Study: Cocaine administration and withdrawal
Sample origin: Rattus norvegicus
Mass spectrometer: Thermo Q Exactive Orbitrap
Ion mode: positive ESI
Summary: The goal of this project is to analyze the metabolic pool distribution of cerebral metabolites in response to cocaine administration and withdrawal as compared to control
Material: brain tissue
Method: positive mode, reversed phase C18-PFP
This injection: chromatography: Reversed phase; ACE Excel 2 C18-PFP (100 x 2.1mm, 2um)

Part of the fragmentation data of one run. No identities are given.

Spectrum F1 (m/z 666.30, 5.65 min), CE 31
216.85 (13)
288.89 (86)
360.95 (21)
431.29 (32)
432.74 (35)
504.91 (27)
576.55 (9)
577.20 (12)
648.49 (18)
649.19 (100)

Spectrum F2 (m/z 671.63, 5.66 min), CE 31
289.82 (41)
311.30 (35)
367.14 (59)
417.29 (30)
432.99 (30)
579.07 (27)
599.62 (64)
638.22 (80)
652.18 (57)
653.07 (100)

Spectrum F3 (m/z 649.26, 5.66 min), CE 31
321.36 (15)
373.23 (20)
395.30 (16)
615.67 (17)
616.78 (21)
617.48 (12)
618.71 (10)
630.57 (17)
631.57 (21)
647.64 (100)

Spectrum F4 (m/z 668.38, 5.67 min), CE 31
288.92 (45)
290.03 (27)
360.73 (15)
361.86 (18)
432.90 (17)
433.88 (23)
505.31 (16)
577.72 (20)
649.42 (19)
650.10 (100)

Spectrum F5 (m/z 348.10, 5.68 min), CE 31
202.44 (12)
223.07 (10)
277.21 (10)
291.25 (11)
315.23 (21)
319.50 (8)
321.20 (10)
329.27 (25)
331.05 (100)
343.26 (13)

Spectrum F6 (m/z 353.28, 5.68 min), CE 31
158.32 (13)
172.20 (100)
173.19 (34)
182.96 (12)
208.17 (29)
209.10 (47)
320.20 (13)
321.27 (15)
334.54 (11)
335.39 (25)

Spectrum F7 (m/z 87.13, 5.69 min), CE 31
55.17 (100)
57.00 (8)
69.08 (63)

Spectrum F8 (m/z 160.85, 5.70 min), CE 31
129.02 (100)
143.14 (7)

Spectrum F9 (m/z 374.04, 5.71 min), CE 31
339.31 (28)
356.60 (10)
357.25 (100)

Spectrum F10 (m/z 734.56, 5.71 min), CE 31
343.31 (42)
345.22 (38)
589.50 (33)
688.59 (41)
689.44 (39)
701.45 (100)
702.58 (64)
703.60 (78)
715.64 (88)
716.63 (54)

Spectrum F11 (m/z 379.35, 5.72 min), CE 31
144.93 (16)
221.26 (14)
288.84 (45)
289.89 (15)
335.34 (12)
346.45 (23)
347.25 (33)
360.40 (43)
361.06 (100)
361.74 (29)

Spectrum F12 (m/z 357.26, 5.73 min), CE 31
247.25 (33)
265.21 (100)
283.16 (57)
325.04 (7)
339.24 (82)

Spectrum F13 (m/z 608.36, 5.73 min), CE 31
558.92 (5)
559.54 (10)
575.45 (5)
589.62 (8)
590.40 (45)
591.24 (100)

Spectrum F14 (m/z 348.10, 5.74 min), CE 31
161.19 (11)
175.23 (14)
189.17 (12)
203.30 (16)
247.24 (10)
249.31 (11)
275.21 (12)
279.26 (11)
313.16 (11)
331.21 (100)

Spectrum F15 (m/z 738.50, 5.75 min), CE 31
288.51 (31)
289.14 (75)
361.01 (36)
432.29 (10)
433.02 (47)
504.94 (41)
576.88 (25)
649.04 (15)
720.40 (13)
721.11 (100)

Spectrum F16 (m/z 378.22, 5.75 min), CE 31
145.08 (10)
180.94 (13)
216.73 (28)
225.13 (18)
261.29 (11)
289.09 (14)
345.31 (6)
346.33 (8)
347.27 (8)
360.93 (100)

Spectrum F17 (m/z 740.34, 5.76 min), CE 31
288.96 (57)
360.94 (23)
432.38 (19)
433.12 (20)
504.93 (26)
577.20 (13)
649.03 (13)
720.43 (16)
721.18 (100)
722.14 (24)

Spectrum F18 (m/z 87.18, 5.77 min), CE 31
55.06 (100)
57.00 (13)
69.08 (84)

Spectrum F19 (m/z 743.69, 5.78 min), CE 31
291.07 (23)
435.49 (24)
507.11 (18)
601.53 (18)
698.29 (22)
710.56 (56)
711.36 (29)
725.06 (100)
726.47 (27)
728.32 (25)

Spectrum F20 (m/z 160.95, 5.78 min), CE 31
128.26 (7)
129.02 (100)
143.11 (5)

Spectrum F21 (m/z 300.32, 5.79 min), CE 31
283.05 (100)

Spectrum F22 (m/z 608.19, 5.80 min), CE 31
309.27 (4)
559.31 (14)
575.49 (7)
576.46 (5)
588.56 (7)
589.30 (38)
590.33 (46)
591.20 (100)

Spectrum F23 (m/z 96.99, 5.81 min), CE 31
55.28 (100)
68.32 (9)
69.14 (66)
79.25 (36)

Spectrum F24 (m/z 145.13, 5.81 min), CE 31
85.11 (100)
86.08 (6)
103.20 (4)
127.03 (45)

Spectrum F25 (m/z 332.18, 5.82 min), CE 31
273.09 (9)
285.05 (5)
299.05 (35)
300.10 (6)
301.11 (4)
313.22 (15)
315.18 (100)

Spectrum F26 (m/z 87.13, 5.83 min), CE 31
55.09 (100)
57.09 (11)
69.19 (57)

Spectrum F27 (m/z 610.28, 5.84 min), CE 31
267.04 (6)
355.07 (36)
560.42 (5)
591.36 (28)
592.20 (100)
593.37 (6)

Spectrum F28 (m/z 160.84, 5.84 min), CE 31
128.00 (7)
129.03 (100)
142.16 (5)
143.12 (10)

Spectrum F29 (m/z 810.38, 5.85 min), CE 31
288.92 (97)
432.89 (44)
504.82 (44)
551.23 (22)
552.20 (39)
576.89 (23)
649.01 (22)
749.44 (100)
750.43 (31)
793.20 (57)

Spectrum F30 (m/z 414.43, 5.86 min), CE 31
180.83 (15)
295.21 (31)
301.22 (100)
302.25 (15)
312.84 (19)
367.14 (16)
369.28 (42)
371.30 (59)
381.21 (23)
395.23 (16)

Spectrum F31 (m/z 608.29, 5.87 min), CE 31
558.45 (7)
559.34 (6)
574.56 (6)
575.34 (19)
576.30 (6)
589.28 (25)
590.26 (100)
591.23 (56)

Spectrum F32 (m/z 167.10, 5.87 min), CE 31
135.04 (100)
149.00 (14)

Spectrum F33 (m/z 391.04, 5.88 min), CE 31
149.10 (100)
167.11 (25)
260.58 (9)
278.95 (29)
307.22 (10)
359.14 (41)
360.17 (16)
372.54 (12)
373.32 (10)
375.27 (9)

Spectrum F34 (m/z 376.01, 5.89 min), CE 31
209.13 (22)
319.17 (11)
343.29 (35)
344.34 (16)
345.24 (15)
347.03 (13)
357.23 (32)
358.38 (31)
359.09 (100)
360.43 (12)

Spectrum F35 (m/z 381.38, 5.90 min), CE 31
228.43 (23)
293.34 (21)
307.30 (25)
322.33 (29)
323.60 (22)
337.35 (23)
349.17 (43)
350.15 (72)
352.40 (43)
363.36 (100)

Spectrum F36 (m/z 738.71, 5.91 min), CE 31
288.94 (40)
361.01 (19)
504.90 (23)
597.46 (20)
693.50 (17)
695.40 (100)
706.65 (22)
707.43 (17)
720.32 (30)
721.20 (69)

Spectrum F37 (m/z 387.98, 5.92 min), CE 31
327.07 (36)
329.14 (27)
341.24 (27)
355.18 (50)
356.13 (39)
357.10 (36)
358.96 (100)
369.50 (30)
370.54 (35)
371.23 (92)

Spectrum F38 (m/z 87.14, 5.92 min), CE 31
55.09 (100)
57.21 (11)
69.10 (50)

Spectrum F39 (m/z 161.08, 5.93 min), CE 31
129.01 (100)

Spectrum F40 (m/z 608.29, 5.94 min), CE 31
549.30 (5)
558.80 (5)
559.48 (11)
575.34 (10)
589.10 (13)
590.36 (40)
591.23 (100)

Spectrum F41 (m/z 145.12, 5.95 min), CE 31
85.12 (100)
86.11 (6)
103.18 (5)
127.03 (48)

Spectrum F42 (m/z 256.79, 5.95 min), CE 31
183.19 (8)
194.12 (10)
210.11 (11)
211.07 (18)
213.12 (17)
224.17 (32)
225.12 (100)
228.19 (14)
238.11 (32)
239.12 (59)

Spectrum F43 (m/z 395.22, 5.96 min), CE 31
153.19 (100)
264.81 (18)

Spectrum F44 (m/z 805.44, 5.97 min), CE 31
651.26 (44)
697.14 (42)
758.33 (37)
772.62 (46)
773.77 (37)
774.61 (36)
781.69 (40)
785.61 (29)
786.90 (55)
788.00 (100)

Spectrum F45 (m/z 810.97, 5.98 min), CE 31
417.23 (100)
611.79 (5)
612.62 (7)

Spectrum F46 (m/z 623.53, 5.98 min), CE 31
314.21 (6)
370.11 (15)
426.26 (100)
475.18 (4)
587.20 (5)

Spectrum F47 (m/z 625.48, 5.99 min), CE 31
370.41 (6)
371.30 (17)
372.23 (8)
426.48 (47)
427.34 (100)
428.25 (48)

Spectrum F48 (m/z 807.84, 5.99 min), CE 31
609.09 (100)
610.18 (51)
652.74 (37)
678.70 (34)
760.76 (38)
762.84 (62)
763.69 (51)
776.61 (38)
788.85 (73)
789.82 (37)

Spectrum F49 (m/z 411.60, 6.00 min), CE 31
346.91 (17)
350.74 (100)
365.03 (13)
366.95 (39)
368.43 (41)
380.05 (23)
380.96 (31)
382.88 (15)
384.58 (14)
392.98 (12)

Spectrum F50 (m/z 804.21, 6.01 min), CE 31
647.27 (100)
649.15 (74)
650.51 (50)
742.71 (47)
756.61 (65)
757.42 (59)
758.38 (67)
770.62 (74)
772.81 (70)
785.06 (38)

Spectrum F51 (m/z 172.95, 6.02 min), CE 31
141.07 (100)

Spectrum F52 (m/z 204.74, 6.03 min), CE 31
84.09 (6)
160.20 (17)
161.00 (100)
170.09 (18)
171.99 (16)
173.06 (13)
177.08 (7)
179.01 (20)
186.12 (31)
187.11 (59)

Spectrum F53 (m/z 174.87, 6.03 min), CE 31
142.98 (100)

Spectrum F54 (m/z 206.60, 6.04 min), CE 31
151.17 (13)
161.06 (10)
163.06 (15)
173.91 (100)
174.99 (13)
177.04 (10)
179.23 (20)
188.07 (26)
189.08 (21)
191.18 (29)

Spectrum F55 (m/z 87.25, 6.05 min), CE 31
55.08 (100)
57.21 (7)
69.09 (51)

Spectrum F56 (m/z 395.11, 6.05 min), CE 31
153.04 (100)
264.12 (7)
264.85 (27)

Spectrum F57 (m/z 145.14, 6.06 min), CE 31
85.12 (100)
86.08 (6)
101.05 (10)
103.15 (5)
127.06 (43)

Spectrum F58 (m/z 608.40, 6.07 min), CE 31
559.48 (12)
573.51 (8)
589.68 (16)
590.44 (44)
591.24 (100)

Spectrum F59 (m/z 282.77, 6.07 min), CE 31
153.04 (91)
223.04 (11)
237.04 (12)
239.03 (14)
247.29 (12)
250.13 (22)
251.11 (44)
264.23 (19)
265.04 (100)
266.92 (19)

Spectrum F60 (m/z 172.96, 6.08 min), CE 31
141.09 (100)
